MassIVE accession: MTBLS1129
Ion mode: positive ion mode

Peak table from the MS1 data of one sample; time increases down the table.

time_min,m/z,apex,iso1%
5.80,258.650,7.7e3,42
5.80,275.644,7.7e3,-
5.80,259.150,3.7e3,-
5.80,236.999,3.7e3,-
5.80,457.231,3.5e3,-
5.80,308.614,1.3e4,30
5.80,595.267,7.5e3,25
5.80,476.313,5.0e3,22
5.80,300.627,4.8e3,26
5.80,513.296,4.5e3,64
5.80,317.110,3.9e3,51
5.80,532.276,3.4e3,28
5.80,562.299,2.8e3,46
5.82,524.275,3.0e3,33
5.83,482.325,8.7e3,24
5.83,258.278,5.5e3,-
5.83,270.622,4.0e3,32
5.83,304.300,1.1e4,22
5.83,361.272,7.3e3,-
5.83,282.907,2.9e3,39
5.84,239.966,6.4e3,-
5.84,322.295,5.5e3,17
5.84,497.196,4.0e3,21
5.84,315.191,2.8e3,-
5.84,277.236,1.1e4,16
5.85,325.197,5.6e3,-
5.85,366.320,3.5e3,24
5.85,229.139,3.2e3,-
5.86,321.263,2.1e4,-
5.86,511.156,1.2e4,22
5.86,527.131,6.9e3,24
5.86,256.299,4.6e3,-
5.86,387.268,3.4e3,32
5.87,73.532,3.6e3,-
5.88,478.292,1.6e4,22
5.88,284.295,1.1e4,16
5.88,337.270,7.0e3,-
5.88,284.292,9.2e3,19
5.88,337.275,6.5e3,-
5.88,526.292,5.3e3,-
5.88,355.213,2.9e3,-
5.89,282.903,3.5e3,-
5.89,627.530,2.9e3,-
5.90,415.353,1.9e4,21
5.90,568.339,1.0e4,30
5.90,303.646,3.8e3,32
5.91,604.291,9.1e3,29
5.91,321.624,5.8e3,38
5.91,271.656,5.5e3,21
5.91,240.099,4.0e3,-
5.91,319.192,3.4e3,-
5.91,520.573,3.1e3,-
5.91,621.283,3.1e3,-
5.91,165.988,2.9e3,-
5.91,319.196,3.8e3,-
5.91,282.907,3.1e3,-
5.91,237.002,3.0e3,-
5.92,291.646,8.4e3,31
5.93,291.196,7.1e3,-
5.93,440.276,2.9e3,-
5.94,176.553,2.8e3,-
5.94,442.353,8.4e3,27
5.95,282.907,3.1e3,-
5.96,260.641,1.8e4,30
5.96,566.276,4.7e3,29
5.96,302.615,3.2e3,-
5.96,790.550,2.7e3,45
5.96,255.945,1.0e4,-
5.96,269.643,3.8e3,-
5.96,528.306,2.8e3,-
5.97,503.183,4.3e3,22
5.97,548.273,3.5e3,24
5.97,165.987,3.1e3,-
5.97,579.292,6.0e3,29
5.97,635.252,4.9e3,27
5.97,619.283,3.3e3,29
5.97,521.194,2.9e3,-
5.98,652.289,4.6e3,33
5.98,125.086,3.1e3,-
5.98,318.129,3.0e3,-
5.99,603.292,2.0e4,-
5.99,659.250,1.1e4,26
5.99,295.662,3.0e3,-
5.99,345.622,3.0e3,-
5.99,473.197,2.3e4,18
5.99,590.321,2.3e4,27
5.99,258.623,1.9e4,23
5.99,516.238,1.4e4,20
5.99,337.270,1.3e4,-
5.99,643.281,9.4e3,31
5.99,497.198,8.7e3,22
5.99,361.273,6.9e3,-
5.99,524.275,6.0e3,-
5.99,478.517,4.5e3,-
5.99,250.634,3.2e3,-
6.00,590.316,2.3e4,27
6.00,500.273,1.9e4,-
6.00,337.274,1.2e4,22
6.00,479.186,9.2e3,22
6.00,460.279,9.0e3,20
6.00,270.625,6.9e3,-
6.00,455.186,6.3e3,21
6.01,508.340,4.1e3,28
6.01,510.297,2.8e3,38
6.02,457.400,1.7e4,24
6.02,330.125,1.4e4,-
6.02,518.289,8.9e3,50
6.02,530.290,5.8e3,47
6.02,563.307,3.2e3,72
6.02,645.278,3.1e3,29
6.02,459.355,2.1e4,28
6.02,627.295,1.7e4,61
6.02,551.312,1.4e4,52
6.02,313.634,1.3e4,43
6.02,588.312,1.0e4,30
6.02,521.990,8.7e3,-
6.02,550.302,8.0e3,56
6.02,314.305,7.1e3,48
6.02,330.620,6.1e3,-
6.02,288.635,6.0e3,32
6.02,319.195,6.0e3,16
6.02,589.791,5.8e3,20
6.02,240.099,5.8e3,-
6.02,177.957,5.3e3,-
6.02,372.528,5.2e3,61
6.02,581.798,4.9e3,109
6.02,283.661,4.4e3,-
6.02,544.577,4.3e3,-
6.02,437.375,3.9e3,-
6.02,308.622,3.9e3,38
6.02,610.307,3.7e3,39
6.02,327.077,3.6e3,-
6.02,322.626,3.5e3,34
6.02,316.610,3.2e3,-
6.02,642.246,3.2e3,-
6.02,689.262,3.1e3,37
6.02,507.241,3.1e3,-
6.02,799.480,3.0e3,-
6.02,688.244,2.8e3,-
6.03,531.324,5.9e3,91
6.03,626.270,4.0e3,-
6.03,333.622,3.8e3,45
6.03,338.113,3.1e3,-
6.05,436.281,7.9e3,-
6.06,472.342,4.2e3,24
6.06,165.986,3.2e3,-
6.06,313.233,2.7e3,-
6.07,129.980,2.8e3,-
6.09,468.368,2.8e3,-
6.09,149.081,2.8e3,-
6.09,330.339,1.1e4,-
6.09,370.355,7.5e3,-
6.09,272.933,6.4e3,-
6.09,229.143,3.3e3,-
6.10,231.907,4.6e3,-
6.10,301.076,3.2e3,-
6.10,330.335,1.2e4,23
6.10,466.291,7.4e3,23
6.11,239.966,6.4e3,-
6.11,126.989,3.7e3,-
6.11,282.907,3.5e3,-
6.11,236.999,3.0e3,-
6.12,235.169,1.2e4,-
6.12,184.002,9.1e3,-
6.12,217.101,2.8e3,-
6.13,273.646,1.5e4,24
6.13,332.331,4.8e3,28
6.13,528.307,4.3e3,28
6.13,274.148,3.9e3,-
6.13,592.289,2.8e3,36
6.14,125.083,3.4e3,-
6.14,126.992,3.3e3,-
6.14,246.623,1.0e4,31
6.14,476.272,6.9e3,26
6.14,492.238,4.8e3,26
6.14,452.278,3.6e3,26
6.15,304.655,4.6e3,-
6.15,449.198,4.1e3,-
6.15,452.274,3.5e3,27
6.15,570.353,1.6e4,25
6.15,530.321,7.0e3,22
6.15,286.310,5.3e3,-
6.15,592.337,2.8e3,33
6.16,279.233,1.7e4,-
6.16,546.358,6.6e3,-
6.16,177.957,4.1e3,-
6.17,534.294,2.2e4,22
6.17,276.654,1.8e4,27
6.17,478.326,1.4e4,22
6.17,518.555,1.3e4,-
6.17,564.314,7.8e3,34
6.17,318.624,4.7e3,-
6.17,269.163,4.1e3,-
6.17,259.658,3.8e3,53
6.17,665.260,3.7e3,30
6.17,557.798,3.0e3,-
6.17,354.232,2.9e3,-
6.17,597.281,1.9e4,26
6.17,603.296,1.8e4,-
6.17,240.099,1.6e4,8
